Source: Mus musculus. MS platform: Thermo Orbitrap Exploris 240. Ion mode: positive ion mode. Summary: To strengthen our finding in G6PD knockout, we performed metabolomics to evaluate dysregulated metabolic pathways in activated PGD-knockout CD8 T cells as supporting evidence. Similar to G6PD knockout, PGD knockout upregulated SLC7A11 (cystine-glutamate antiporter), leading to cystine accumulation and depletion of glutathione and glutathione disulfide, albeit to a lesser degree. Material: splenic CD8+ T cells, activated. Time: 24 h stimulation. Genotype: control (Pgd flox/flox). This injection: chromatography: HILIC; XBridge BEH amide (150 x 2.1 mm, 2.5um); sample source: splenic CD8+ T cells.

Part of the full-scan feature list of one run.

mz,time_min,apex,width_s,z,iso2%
218.175,2.85,1.1e5,5,-,-
186.125,2.85,1.1e5,10,-,-
850.633,2.85,9.0e4,8,-,-
310.167,2.85,8.9e4,35,-,-
714.509,2.85,8.6e4,6,-,-
809.549,2.85,8.5e4,10,-,-
274.153,2.85,8.1e4,7,-,-
742.540,2.86,5.9e5,11,1,-
744.591,2.86,5.5e5,7,1,-
764.599,2.86,3.8e5,25,1,-
700.574,2.86,3.4e5,8,1,90
482.361,2.86,2.9e5,6,-,-
738.585,2.86,2.8e5,25,-,-
494.325,2.86,2.5e5,7,-,-
298.347,2.86,2.2e5,5,-,-
822.638,2.86,2.0e5,24,-,-
689.560,2.86,1.9e5,4,-,-
508.340,2.86,1.3e5,5,-,-
510.392,2.86,1.2e5,4,-,-
302.165,2.86,1.2e5,16,-,-
203.085,2.86,1.2e5,57,-,-
159.101,2.86,1.0e5,6,-,-
193.143,2.86,7.3e4,19,-,-
388.254,2.88,4.8e5,11,1,-
177.112,2.88,1.5e5,11,-,-
168.123,2.88,1.4e5,12,-,-
518.323,2.88,1.1e5,5,-,-
364.142,2.88,8.3e4,5,-,-
152.128,2.89,4.5e5,11,-,-
121.966,2.89,2.8e5,8,-,-
432.280,2.89,1.9e5,11,-,-
212.149,2.89,1.6e5,11,-,-
266.105,2.89,1.3e5,9,-,-
131.118,2.89,9.6e4,35,-,-
128.070,2.89,9.0e4,6,-,-
122.081,2.89,9.0e4,5,-,-
130.966,2.89,6.3e4,4,-,-
133.086,2.91,4.4e5,10,-,-
337.143,2.91,1.4e5,24,-,-
123.964,2.91,1.0e5,7,-,-
157.083,2.91,9.2e4,6,-,-
682.488,2.91,7.5e4,14,-,-
463.449,2.91,6.5e4,17,-,-
407.386,2.91,5.7e4,12,-,-
449.338,2.91,5.4e4,4,-,-
183.101,2.91,5.0e4,5,-,-
255.159,2.93,7.6e4,8,-,-
389.112,2.93,7.4e4,6,-,-
312.147,2.93,6.5e4,10,-,-
290.123,2.93,5.8e4,7,-,-
340.357,2.93,5.7e4,5,-,-
533.359,2.94,6.6e4,7,-,-
409.200,2.96,1.8e5,15,-,-
437.346,2.96,1.0e5,10,-,-
760.622,2.96,9.6e4,10,-,-
311.163,2.96,9.3e4,11,-,-
149.013,2.96,6.1e4,6,-,-
424.363,2.96,5.7e4,6,-,-
529.249,2.96,5.5e4,7,-,-
382.200,2.98,1.2e5,29,-,-
482.405,2.98,7.3e4,14,-,-
708.515,2.99,5.4e5,12,1,14
260.237,2.99,7.4e4,15,-,-
393.159,2.99,7.1e4,19,-,-
586.234,2.99,5.6e4,6,-,-
819.642,2.99,4.9e4,9,-,-
196.154,3.01,1.7e5,9,-,-
372.259,3.01,1.2e5,7,-,-
228.170,3.01,1.2e5,6,-,-
775.549,3.01,9.8e4,18,-,-
187.180,3.01,9.7e4,6,-,-
309.142,3.01,9.0e4,17,-,-
226.191,3.01,6.3e4,4,-,-
354.185,3.02,5.4e5,10,1,-
328.233,3.02,4.1e5,8,-,-
736.544,3.02,3.4e5,7,1,-
143.154,3.02,3.2e5,6,-,-
212.212,3.02,2.6e5,6,-,-
158.117,3.02,2.5e5,7,-,-
223.192,3.02,2.4e5,6,-,-
148.133,3.02,2.1e5,6,-,-
251.223,3.02,1.9e5,6,-,-
160.133,3.02,1.5e5,6,-,-
306.291,3.02,1.5e5,12,-,-
144.138,3.02,1.4e5,6,-,-
732.589,3.02,1.4e5,15,-,-
125.107,3.02,1.4e5,5,-,-
464.374,3.02,1.4e5,5,-,-
156.149,3.02,1.2e5,6,-,-
229.191,3.02,1.1e5,7,-,-
186.196,3.02,9.7e4,7,-,-
145.170,3.02,9.6e4,5,-,-
228.207,3.02,8.7e4,4,-,-
299.138,3.02,7.9e4,5,-,-
202.144,3.02,7.4e4,9,-,-
211.180,3.02,6.3e4,4,-,-
452.395,3.02,4.5e4,9,-,-
380.164,3.04,4.2e5,15,1,-
784.632,3.04,9.3e4,23,-,-
782.509,3.04,9.2e4,18,-,-
